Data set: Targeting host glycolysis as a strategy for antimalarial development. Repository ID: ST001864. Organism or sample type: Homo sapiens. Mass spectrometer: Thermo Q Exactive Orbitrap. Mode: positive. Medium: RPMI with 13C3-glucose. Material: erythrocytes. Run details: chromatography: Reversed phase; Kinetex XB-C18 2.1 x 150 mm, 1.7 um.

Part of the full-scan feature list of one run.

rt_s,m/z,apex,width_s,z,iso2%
80,137.503,5.3e5,4,-,-
80,168.485,5.0e5,5,-,-
80,215.958,4.3e5,8,-,-
80,252.924,3.9e5,5,-,-
81,160.497,1.8e6,7,-,-
81,157.042,1.5e6,19,-,-
81,184.995,1.1e6,11,-,-
81,155.991,6.4e5,4,-,-
81,279.946,4.4e5,6,-,-
81,74.097,3.4e5,7,-,-
81,144.988,8.0e6,9,-,-
81,167.487,3.6e6,12,-,-
81,256.960,2.5e6,12,-,-
81,176.009,2.2e6,17,-,-
81,157.515,1.2e6,9,-,-
81,160.034,1.0e6,14,-,-
81,166.501,9.2e5,12,-,-
81,144.489,6.9e5,11,-,-
81,143.990,5.5e5,7,-,-
81,259.983,5.5e5,7,-,-
81,97.995,5.5e5,11,-,-
82,79.022,4.2e9,6,1,5
82,80.021,3.5e7,13,1,15
82,291.929,1.9e6,13,-,-
82,271.188,1.1e6,24,-,-
82,185.993,6.1e5,9,-,-
82,228.965,6.1e5,4,-,-
82,285.894,4.4e5,3,-,-
83,157.035,2.3e8,19,1,-
83,230.959,2.4e6,11,-,-
83,308.973,1.7e6,10,-,-
83,283.897,1.6e6,12,-,-
83,81.015,1.3e6,9,-,-
83,473.119,1.0e6,11,-,-
83,281.900,2.4e6,13,-,-
83,250.928,9.5e5,11,-,-
83,137.503,7.6e5,6,-,-
83,252.108,4.2e5,3,-,-
84,137.002,9.7e6,13,-,-
84,145.988,2.9e6,12,-,-
84,153.489,2.6e6,11,-,-
84,116.035,1.7e6,9,-,-
84,65.994,1.2e6,21,-,-
84,232.956,1.0e6,8,-,-
84,310.969,7.5e5,11,-,-
84,83.022,6.3e5,24,-,-
85,150.951,2.5e6,11,-,-
85,88.040,2.4e6,8,-,-
85,138.000,1.3e6,12,-,-
85,74.025,1.0e6,9,-,-
85,275.958,6.8e5,7,-,-
85,168.962,3.8e5,9,-,-
85,81.018,1.7e8,5,-,-
85,258.961,9.7e5,14,-,-
85,303.953,4.4e5,4,-,-
86,79.022,2.9e9,3,-,-
86,85.077,5.5e5,3,-,-
86,134.045,1.8e7,8,1,-
86,273.963,4.8e6,11,1,-
86,240.987,1.6e6,15,-,-
86,107.000,8.8e5,4,-,-
86,265.930,8.1e5,12,-,-
86,167.954,6.1e5,7,-,-
86,260.956,5.3e5,8,-,-
86,157.045,4.6e5,16,-,-
86,247.964,4.5e5,4,-,-
86,152.952,4.0e5,9,-,-
86,185.965,3.6e5,6,-,-
86,213.915,3.5e5,8,-,-
87,80.021,3.0e7,16,-,-
87,245.968,2.4e6,7,-,-
87,263.934,1.9e6,9,-,-
87,178.946,8.5e5,34,-,-
87,427.095,7.9e5,7,-,-
87,113.964,7.2e5,10,-,-
87,154.487,7.1e5,7,-,-
87,328.019,4.5e5,3,-,-
88,76.040,8.4e5,4,-,-
88,79.044,6.7e5,14,-,-
88,136.972,3.5e5,4,-,-
89,191.049,3.9e5,3,-,-
90,81.018,1.4e8,4,-,-
90,157.029,1.0e6,9,-,-
90,274.103,3.9e5,4,-,-
90,79.022,2.9e9,11,-,-
91,123.056,1.2e7,3,1,-
92,150.058,1.4e6,3,-,-
93,195.949,3.0e6,17,-,-
93,182.081,2.3e6,9,-,-
93,165.055,5.9e5,10,-,-
93,132.102,1.7e7,14,1,-
93,301.957,2.6e6,27,-,-
93,223.944,1.9e6,13,-,-
93,136.076,1.0e6,11,-,-
93,157.084,6.2e5,15,-,-
93,76.040,5.2e5,7,-,-
93,87.101,4.7e5,11,-,-
94,80.025,6.8e7,12,-,-
94,79.014,2.8e6,9,-,-
94,79.040,5.6e5,4,-,-
